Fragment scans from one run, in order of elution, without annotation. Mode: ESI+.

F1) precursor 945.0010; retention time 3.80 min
944.998 100
801.135 58
729.800 40
754.757 32
829.857 30
830.780 29
248.137 27
758.831 26
929.269 25
831.801 24
639.688 23
785.663 19
910.395 16
818.795 16
653.753 11

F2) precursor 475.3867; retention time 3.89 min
207.067 100
223.063 72
149.047 39
208.071 34
225.075 33
473.323 31
224.061 26
202.065 26
366.384 22
185.067 20
274.889 19
207.036 19
295.867 19
287.192 18
120.086 17
193.016 17
290.884 17
351.395 16
386.335 16
396.858 16
320.867 16
179.039 15
297.897 15
307.924 15
339.107 15
387.232 15
134.055 15
312.907 15
188.926 14
128.984 14
151.033 14
227.110 14
241.075 14
386.934 13
209.063 13
281.000 13

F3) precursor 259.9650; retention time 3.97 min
236.946 100
200.925 69
218.940 32
198.919 28
235.960 22
234.942 20
143.996 20
117.035 18
106.966 17
194.908 17
240.955 17
133.981 17
124.976 16
216.933 16
134.940 16
192.908 15
210.992 15
219.936 15
212.924 15
102.982 14
97.995 14
245.929 14
168.923 14
252.960 14
174.933 13
182.918 13
237.944 13
250.907 13
172.094 13
185.089 13
196.920 13
239.930 13
181.921 12
251.945 12
152.951 12
158.934 12

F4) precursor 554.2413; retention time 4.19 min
277.182 100
137.061 49
249.187 48
351.216 47
278.187 45
231.176 35
295.183 21
352.229 20
364.209 19
111.047 19
389.341 19
489.554 16
432.381 15
181.127 15
452.790 15
355.120 14
370.238 13
396.477 13
412.875 13
398.898 13
102.023 12
125.096 12
250.187 12
161.101 12
370.943 12
431.938 12
474.814 12
109.099 11
207.202 11
280.974 11
301.933 11
353.019 11
377.828 11
457.801 11
369.250 11
373.073 11

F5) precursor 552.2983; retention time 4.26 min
184.074 100
395.488 17
302.906 12
393.835 12
104.104 12
413.356 12
258.115 11
450.941 11
353.899 11
514.848 11
121.034 11
115.965 11
370.449 11
498.496 11
253.949 10
116.998 10
300.876 10
370.836 10
166.941 10
185.075 10
376.954 10
123.119 10
316.936 10
394.807 10
472.821 9
173.024 9
277.168 9
355.289 9
135.008 9
359.171 9
414.863 9
107.962 9
425.346 9
524.325 9
117.960 8
341.104 8

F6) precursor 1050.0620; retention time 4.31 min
129.053 100
525.350 14
887.304 13
288.137 12
130.055 11
130.164 10
769.961 10
413.257 8
798.410 8
943.983 8
779.655 8
826.293 7
829.420 7
965.579 7
945.004 6
953.976 5
920.698 4
599.947 4
131.115 4

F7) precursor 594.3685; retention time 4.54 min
576.353 100
104.108 71
132.102 43
559.344 37
577.355 35
558.342 31
594.363 25
178.116 20
578.362 16
558.245 13
334.189 13
450.810 13
496.939 12
480.293 11
485.962 11
446.927 11
486.840 11
157.100 11
281.167 10
424.033 10
591.219 9
430.966 9
105.112 9
293.145 9
295.193 9
560.343 8
439.891 8
518.303 8
473.310 8
399.829 8
406.313 8
177.016 7
528.790 7
558.527 7
576.270 7
333.400 7

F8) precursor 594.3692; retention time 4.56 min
576.350 100
558.340 38
577.379 37
104.109 30
577.343 20
387.882 19
388.894 19
132.103 19
401.777 17
401.358 16
559.358 16
578.370 16
430.442 15
533.436 15
301.204 15
417.282 15
269.909 14
349.230 14
430.908 14
440.922 14
400.928 13
131.085 12
289.158 12
345.847 12
413.854 12
456.154 12
477.854 12
172.083 12
508.841 11
396.350 11
432.885 11
560.363 11
581.240 11
387.220 10
475.330 10
489.870 10

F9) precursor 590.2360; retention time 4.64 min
405.222 100
503.195 32
406.222 28
277.175 24
208.000 17
407.227 17
485.183 13
418.921 11
432.334 11
351.215 10
450.463 9
183.036 9
401.186 9
423.324 9
459.048 9
485.216 9
137.062 9
470.966 9
135.114 8
278.183 8
370.877 8
419.447 8
452.133 8
465.909 8
465.479 7
333.210 7
503.106 7
240.096 7
292.042 7
231.171 7
295.193 7
558.352 7
502.174 7
505.945 7
383.250 7
477.197 7

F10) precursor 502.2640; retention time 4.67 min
341.191 100
238.161 42
486.260 40
142.067 39
163.145 39
263.003 39
212.141 38
249.126 38
343.829 38
398.433 37
376.042 36
423.435 36
296.682 36
412.284 36
196.230 35
388.336 35
118.012 34
346.147 34
375.888 34
267.707 33
440.049 33
98.060 32
406.309 30
489.324 30
95.083 29
298.139 29
414.262 29
483.294 29
486.225 29
239.181 27
384.206 27
450.252 27
441.290 25
211.148 25
370.077 25
179.049 24

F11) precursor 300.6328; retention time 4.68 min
244.135 100
235.127 53
253.137 48
226.116 39
230.128 35
262.145 33
107.085 33
227.950 22
173.132 21
232.117 21
199.152 20
221.115 20
92.061 19
181.080 19
192.115 19
254.209 19

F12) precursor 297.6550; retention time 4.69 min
244.131 100
253.135 55
214.921 31
194.906 29
243.116 26
250.863 25
244.100 25
189.076 24
216.125 23
230.938 23
228.091 22
286.916 22
256.881 22
150.977 21
176.085 21
279.890 21
284.088 21
238.732 20
255.136 20
130.127 20
105.068 19
293.919 19
93.975 19
135.121 18
232.926 18

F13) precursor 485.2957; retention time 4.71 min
413.286 100
320.240 85
337.256 82
470.285 78
430.293 72
311.212 61
390.905 58
273.159 56
333.978 55
429.992 54
289.006 53
398.870 51
319.257 50
399.347 50
431.300 47
304.032 47
371.222 47
407.823 47
414.275 47
358.383 46
466.318 46
398.993 45
367.867 43
276.895 42
294.899 42
445.136 42
412.285 41
113.062 39
312.921 39
467.225 39
370.877 38
337.288 37
410.839 37
342.907 36
284.880 36
342.204 36

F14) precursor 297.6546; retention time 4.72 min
295.197 100
233.981 63
235.127 62
167.061 61
278.902 60
238.886 58
230.931 55
248.937 55
186.924 55
112.923 54
222.951 54
191.178 53
213.925 53
249.104 53
258.984 53
242.908 52
173.014 49
204.908 49
258.952 49
105.111 48
207.947 48
142.013 47
167.146 47
282.286 47
277.140 45
255.877 45
193.049 44
233.062 44
237.943 44
260.071 43
261.031 43
117.997 41
221.089 41
250.935 41
175.976 40
232.936 39

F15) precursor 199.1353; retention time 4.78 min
140.960 100
176.983 84
148.979 76
174.974 69
158.971 65
111.045 43
150.976 39
156.968 37
135.079 25
138.952 24
132.968 20
175.977 19
109.038 18
129.076 18
121.063 18
163.970 17
149.980 17
130.971 17
105.076 16
166.924 16
170.965 16
181.117 16
192.952 16
128.094 15
139.950 15
161.971 15
192.919 15
145.098 15
135.946 14
142.968 14
157.965 14
170.118 14
122.949 14
126.065 14
180.951 14
113.010 13

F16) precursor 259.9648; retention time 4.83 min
236.948 100
200.926 46
216.935 38
234.948 31
212.916 30
198.918 29
218.941 26
237.946 24
219.944 19
239.939 18
169.933 17
172.993 17
231.935 17
254.960 16
178.919 15
134.945 15
203.918 15
124.976 15
167.043 14
235.945 14
196.917 14
152.930 13
219.122 13
101.952 13
187.921 13
214.928 13
214.956 13
170.962 12
182.917 12
208.870 12
166.932 11
95.050 10
201.925 10
163.925 10
220.940 9
255.871 9

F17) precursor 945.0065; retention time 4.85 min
135.006 100
945.018 99
778.672 62
135.024 60
705.252 59
700.256 55
781.596 53
802.216 53
684.780 46
623.295 45
648.831 44
762.705 44
774.945 44
155.093 41
693.217 41
819.825 38
908.876 36
791.727 34
747.176 31
728.709 29
747.758 29
654.786 28
747.720 25
674.844 22
734.733 21

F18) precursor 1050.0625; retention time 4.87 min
129.054 100
128.070 17
858.284 16
776.662 15
816.204 13
737.335 13
919.786 13
840.905 12
844.388 12
243.153 12
943.983 11
709.974 11
737.805 10
811.441 10
557.389 10
836.703 8
900.328 7
902.461 7
1006.598 7
134.996 6

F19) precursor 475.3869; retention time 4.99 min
223.064 100
200.061 36
149.047 32
224.062 30
207.071 25
406.847 21
473.315 21
301.141 19
104.108 19
167.071 19
258.958 19
381.834 19
357.886 18
450.882 18
394.898 17
395.416 17
169.094 17
213.041 16
232.932 16
372.450 16
293.176 16
362.857 16
151.022 16
295.214 16
168.923 15
133.047 15
135.033 15
209.077 15
427.433 15
236.857 15
369.254 15
414.834 15
423.349 15
392.185 15
417.835 15
135.006 14

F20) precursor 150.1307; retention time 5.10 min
135.105 100
134.098 63
120.081 21
150.130 19
148.112 10
136.106 10
121.088 5
93.073 4
104.054 4
125.944 4
115.060 4
118.066 4
117.056 4
137.118 4
133.978 3
116.938 3
107.074 3
110.009 3
94.069 3
105.072 3
119.074 3
110.979 3
103.054 3
139.938 3
134.897 3
118.928 3
108.082 2
123.950 2
91.054 2
92.903 2
146.875 2

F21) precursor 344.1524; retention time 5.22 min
147.033 100
263.126 73
156.036 69
228.056 52
158.031 31
168.033 30
311.063 30
293.051 29
307.158 24
269.128 20
221.924 20
305.129 20
259.920 19
262.873 19
284.121 19
319.890 19
334.159 19
146.022 18
135.121 17
157.066 17
180.940 17
237.065 17
236.052 17
297.900 17
321.071 17
191.021 16
274.968 16
217.035 16
265.118 16
179.039 16
280.956 16
163.077 16
209.059 16
221.026 15
297.972 15
147.000 15

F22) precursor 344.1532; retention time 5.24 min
156.037 100
147.032 81
228.059 62
263.124 58
293.055 53
237.065 40
289.144 32
311.063 30
275.179 28
112.996 27
182.042 27
191.052 25
179.039 24
291.019 24
143.002 24
203.026 23
331.378 23
157.075 23
150.032 23
311.149 23
239.955 22
254.040 22
209.047 22
205.193 21
146.025 20
191.025 20
260.010 20
265.017 20
297.876 20
101.028 20
135.117 20
294.776 20
131.002 19
173.017 19
119.083 19
132.066 19

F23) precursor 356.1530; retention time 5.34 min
156.037 100
275.122 63
228.060 56
147.032 52
293.053 40
356.152 38
219.017 30
119.088 28
131.003 26
127.040 26
237.065 24
311.067 23
321.047 22
173.009 20
313.148 19
219.054 18
279.039 18
170.998 17
182.033 16
177.012 15
192.048 15
158.999 15
140.985 14
233.033 14
124.991 14
276.128 13
312.068 13
229.059 12
261.034 12
327.175 12
277.111 12
294.895 12
97.030 11
155.034 11
173.139 11
161.134 11

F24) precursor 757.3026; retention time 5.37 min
455.106 100
321.048 58
293.053 33
322.045 24
711.305 22
437.099 21
456.110 21
291.037 17
549.236 17
438.093 16
512.596 14
294.062 13
216.874 13
340.068 13
275.047 12
639.491 12
133.088 12
295.124 12
438.122 12
457.111 11
520.030 11
261.026 11
339.060 11
356.144 11
311.070 11
363.062 10
279.038 10
473.158 10
371.207 10
580.831 10
635.958 10
662.774 10
558.724 9
245.031 9
219.016 9
381.084 8

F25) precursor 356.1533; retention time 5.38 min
293.056 100
228.059 84
275.124 46
156.039 43
158.997 43
356.151 42
313.149 38
147.032 38
194.096 36
217.039 30
200.046 22
212.925 20
133.100 19
131.003 19
230.928 18
279.045 18
183.045 18
331.155 16
292.981 15
237.064 15
284.040 15
132.025 14
228.232 14
176.079 13
290.909 13
321.053 13
98.976 13
119.088 13
265.033 13
320.364 13
124.996 12
179.087 12
271.920 12
295.203 12
196.091 12
284.098 12

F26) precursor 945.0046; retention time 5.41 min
944.994 100
786.209 46
529.413 44
271.120 41
842.684 41
670.229 39
153.065 37
885.989 33
639.763 32
786.326 32
781.484 31
763.227 31
896.809 29
937.306 27
177.111 26
841.667 26
620.406 25
899.648 25
907.886 25
709.232 23
808.694 23
836.168 22
765.681 14
643.675 12

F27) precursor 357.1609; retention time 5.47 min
293.057 100
228.058 92
156.037 91
276.128 91
147.033 73
357.158 62
158.997 57
195.105 42
311.065 36
173.012 31
192.043 27
237.063 26
267.128 26
146.025 25
315.160 24
191.029 23
349.274 22
131.003 22
182.029 22
149.017 22
275.122 21
289.126 21
321.053 21
322.056 21
275.048 21
201.011 20
219.019 20
355.292 19
298.897 18
233.030 17
124.035 17
194.101 17
205.085 16
275.952 16
287.049 15
298.132 15

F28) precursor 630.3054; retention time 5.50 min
445.293 100
569.283 67
427.281 47
208.000 34
628.366 21
570.290 21
429.292 18
446.290 17
551.274 16
406.300 16
291.213 16
447.299 16
571.300 15
613.298 15
405.295 15
445.354 15
423.148 14
464.150 14
261.231 14
422.428 14
319.218 13
152.060 13
133.091 13
184.076 12
247.057 12
371.257 12
110.025 11
243.109 11
175.148 11
464.930 11
614.319 11
139.111 11
572.288 11
104.112 11
203.154 11
208.999 10

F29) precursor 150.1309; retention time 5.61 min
135.106 100
134.099 51
120.082 21
136.109 11
150.129 11
106.066 7
93.061 5
107.074 5
148.116 4
122.098 4
133.095 3
119.072 3
132.082 3
101.954 3
108.082 3
91.052 2
139.059 2
104.012 2
121.074 2
110.978 2
123.070 2
135.941 2
134.948 2
122.063 2
95.076 2

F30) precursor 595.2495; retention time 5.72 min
293.055 100
313.148 52
275.043 49
311.065 32
158.999 28
185.015 20
219.020 16
331.159 16
314.158 14
233.038 13
199.025 11
312.077 10
173.017 9
201.004 9
213.107 9
549.242 8
259.914 7
335.099 7
237.024 7
299.183 7
550.249 7
399.210 7
177.009 6
139.071 6
421.651 6
569.305 6
429.212 6
451.351 6
191.025 6
368.096 6
442.495 6
465.360 6
471.843 6
209.015 6
249.063 6
294.063 6

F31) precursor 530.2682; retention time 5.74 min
285.243 100
368.226 37
303.254 35
498.528 35
182.130 34
275.129 34
452.514 34
111.120 33
132.987 33
403.042 33
441.967 33
162.143 33
230.218 33
240.186 32
191.005 31
433.486 31
145.108 31
334.272 30
286.243 30
511.267 30
256.906 29
215.184 28
414.210 28
469.999 28
147.029 28
231.225 27
385.154 27
258.194 27
278.909 25
419.879 25
465.295 25
127.058 24
211.203 24
268.828 24
489.500 24
177.113 23

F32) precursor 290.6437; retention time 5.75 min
184.075 100
240.101 79
125.001 54
104.109 46
162.949 32
166.063 26
180.956 22
181.028 18
112.993 18
192.960 16
139.033 15
185.078 14
136.934 13
211.065 12
289.118 12
210.971 12
158.038 10
198.967 10
117.074 10
252.092 10
131.090 9
240.032 9
183.035 9
131.004 9
166.033 9
241.078 9
231.071 8
154.946 8
236.981 8
275.090 8
251.094 8
255.088 8
288.134 7
241.099 7
199.042 7
208.003 7

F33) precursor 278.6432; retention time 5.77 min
184.074 100
125.002 44
240.102 39
112.992 32
104.109 24
162.949 22
210.973 15
181.026 12
110.974 12
180.957 12
212.947 11
198.973 11
193.961 11
192.957 10
213.922 10
152.958 9
105.002 9
166.065 9
249.102 8
178.940 8
131.001 7
112.020 7
94.076 7
239.079 7
132.997 7
118.925 7
243.144 7
103.978 7
121.015 7
242.104 7
254.998 7
86.104 7
183.035 7
214.923 7
151.153 6
198.941 6

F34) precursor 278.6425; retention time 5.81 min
156.037 100
131.003 65
149.013 38
158.037 33
158.999 30
112.994 28
98.977 23
173.012 22
147.031 22
132.026 20
200.035 19
191.025 18
132.022 18
119.087 17
97.032 17
203.022 16
157.010 16
198.955 16
217.038 15
233.035 15
213.926 15
167.040 15
228.031 15
110.026 14
162.940 13
178.082 13
195.918 12
105.019 12
132.011 12
177.005 12
119.022 12
103.022 11
192.919 11
194.934 11
160.130 11
120.095 11

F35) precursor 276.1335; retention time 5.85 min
156.036 100
131.004 84
147.033 58
159.001 40
112.991 37
227.025 36
117.070 34
198.960 31
213.929 29
203.939 28
103.022 26
118.030 26
212.954 26
214.921 26
194.935 25
265.108 24
149.015 24
149.059 24
165.043 23
195.918 22
94.021 22
125.001 22
184.071 20
95.091 20
229.926 20
134.942 20
183.913 20
193.901 20
139.022 19
168.928 19
132.007 19
151.063 19
160.085 19
230.953 19
240.106 19
250.910 19

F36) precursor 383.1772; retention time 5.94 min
302.145 100
156.037 39
228.058 35
383.175 32
221.117 30
158.999 26
237.058 26
293.057 24
311.065 17
367.195 13
303.156 12
368.200 12
201.008 11
105.071 11
119.087 11
279.039 11
182.040 9
238.070 9
185.009 9
147.034 9
275.051 9
92.057 8
294.059 8
145.108 8
170.035 8
313.200 8
318.000 8
321.050 8
193.104 8
353.135 8
220.128 8
258.120 8
215.026 7
123.052 7
228.910 7
175.027 7

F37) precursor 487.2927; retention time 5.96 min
487.290 100
203.056 11
256.091 7
259.087 7
293.019 7
109.105 6
95.085 6
320.856 6
279.046 6
256.036 6
288.884 6
354.850 6
188.920 6
267.121 6
408.672 6
428.874 5
316.911 5
357.882 5
401.175 5
374.855 5
429.027 5
337.168 5
175.156 5
325.270 5
391.823 5
396.382 5
355.259 5
209.016 5
228.121 5
278.889 5
375.842 5
415.673 4
196.136 4
307.202 4
158.989 4
421.941 4

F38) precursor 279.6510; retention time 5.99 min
184.076 100
240.102 69
112.992 48
181.028 40
192.961 37
211.105 32
125.002 31
163.016 28
200.936 24
234.903 20
259.994 20
198.044 19
137.064 19
183.061 19
198.972 19
136.936 19
156.039 19
164.986 19
212.916 19
216.891 19
204.982 18
229.910 18
251.155 18
132.965 18
185.077 18
186.941 18
232.932 18
213.950 17
149.025 17
207.056 17
106.005 17
109.105 17
162.948 17
166.099 17
218.946 17
233.135 17

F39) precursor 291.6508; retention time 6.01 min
184.076 100
181.025 51
162.947 45
240.098 44
125.001 44
104.108 41
112.994 32
193.051 29
136.932 29
211.065 27
192.956 26
166.063 23
211.103 23
258.034 20
180.952 20
119.084 19
248.137 18
187.025 18
253.074 16
177.049 16
222.025 16
245.106 16
107.087 15
167.037 15
139.029 15
151.031 15
185.989 14
255.133 14
123.083 14
170.962 14
254.904 14
260.933 14
200.973 13
240.029 13
261.134 13

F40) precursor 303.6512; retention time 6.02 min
184.074 100
240.102 60
125.002 42
112.992 35
181.027 24
104.110 24
162.949 19
241.104 18
180.958 17
192.959 17
136.933 15
210.970 13
149.035 10
240.035 9
183.033 9
105.074 9
185.077 8
166.065 8
218.977 7
198.968 7
275.098 7
226.012 7
158.041 7
209.049 7
222.016 7
219.072 6
154.945 6
224.107 6
231.070 6
258.048 6
191.035 6
209.083 6
137.028 5
196.945 5

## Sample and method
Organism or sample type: Acropora yongei
Instrument: maXis
This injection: method: C18 UPLC, positive ESI, maXis Q-TOF; material: coral tissue extract; extract: 70% methanol
Title: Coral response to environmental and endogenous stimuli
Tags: coral, bleaching, growth, ontogeny
Repository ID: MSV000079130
